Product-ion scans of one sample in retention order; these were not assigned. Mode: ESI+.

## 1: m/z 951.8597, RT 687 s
mass/charge: 315.270, 601.522, 602.526, 603.537, 604.539, 651.536, 652.541, 653.552, 654.556, 934.797
rel. int.: 7, 36, 64, 37, 58, 33, 71, 25, 56, 100

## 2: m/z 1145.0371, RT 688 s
mass/charge: 575.501, 577.521, 589.519, 591.536, 601.523, 615.536, 843.750, 871.780, 1128.028, 1145.041
rel. int.: 4, 13, 9, 6, 5, 11, 4, 20, 4, 100

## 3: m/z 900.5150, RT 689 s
mass/charge: 599.505, 600.508, 601.521, 602.523, 603.536, 865.769, 879.738, 882.767, 883.776, 897.945
rel. int.: 17, 13, 100, 25, 65, 2, 3, 6, 21, 2

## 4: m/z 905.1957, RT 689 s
mass/charge: 577.519, 601.519, 602.524, 603.536, 604.540, 605.550, 606.555, 607.563, 631.567, 887.804
rel. int.: 5, 2, 8, 67, 28, 100, 8, 14, 7, 5

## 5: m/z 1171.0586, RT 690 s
mass/charge: 568.382, 601.519, 603.535, 613.514, 615.536, 617.555, 869.755, 871.774, 897.793, 1171.064
rel. int.: 5, 9, 17, 4, 10, 4, 7, 5, 23, 100

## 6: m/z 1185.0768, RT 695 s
mass/charge: 601.520, 603.536, 605.551, 631.568, 883.778, 885.793, 887.809, 911.809, 1168.050, 1185.077
rel. int.: 23, 26, 17, 4, 13, 23, 5, 5, 4, 100

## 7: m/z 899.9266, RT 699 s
mass/charge: 263.238, 578.523, 599.505, 600.509, 601.520, 602.523, 604.538, 864.752, 882.765, 896.941
rel. int.: 4, 4, 42, 73, 65, 100, 5, 6, 58, 4

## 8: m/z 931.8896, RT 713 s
mass/charge: 601.520, 602.523, 603.535, 604.539, 630.555, 631.567, 632.571, 633.581, 634.586, 914.826
rel. int.: 15, 29, 31, 52, 23, 49, 100, 21, 39, 18

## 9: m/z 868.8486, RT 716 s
mass/charge: 262.254, 264.268, 392.392, 547.475, 571.471, 586.590, 612.610, 851.707, 866.058, 868.848
rel. int.: 14, 3, 2, 2, 2, 2, 16, 2, 2, 100

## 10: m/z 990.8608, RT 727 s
mass/charge: 603.031, 604.535, 605.548, 689.642, 690.645, 691.662, 797.062, 905.757, 908.779, 990.855
rel. int.: 1, 1, 2, 2, 2, 3, 1, 14, 10, 100

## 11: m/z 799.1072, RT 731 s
mass/charge: 217.018, 393.034, 411.048, 587.057, 605.076, 781.082, 799.108
rel. int.: 56, 3, 100, 8, 31, 3, 16

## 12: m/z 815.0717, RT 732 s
mass/charge: 217.018, 232.983, 324.907, 427.013, 445.024, 516.925, 603.032, 621.042, 797.061, 815.072
rel. int.: 2, 3, 5, 60, 4, 2, 100, 94, 69, 46

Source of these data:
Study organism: Homo sapiens/Rattus norvegicus
Study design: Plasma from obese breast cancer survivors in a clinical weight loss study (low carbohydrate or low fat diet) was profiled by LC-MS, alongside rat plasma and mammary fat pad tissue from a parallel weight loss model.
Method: QTOF positive mode
Project: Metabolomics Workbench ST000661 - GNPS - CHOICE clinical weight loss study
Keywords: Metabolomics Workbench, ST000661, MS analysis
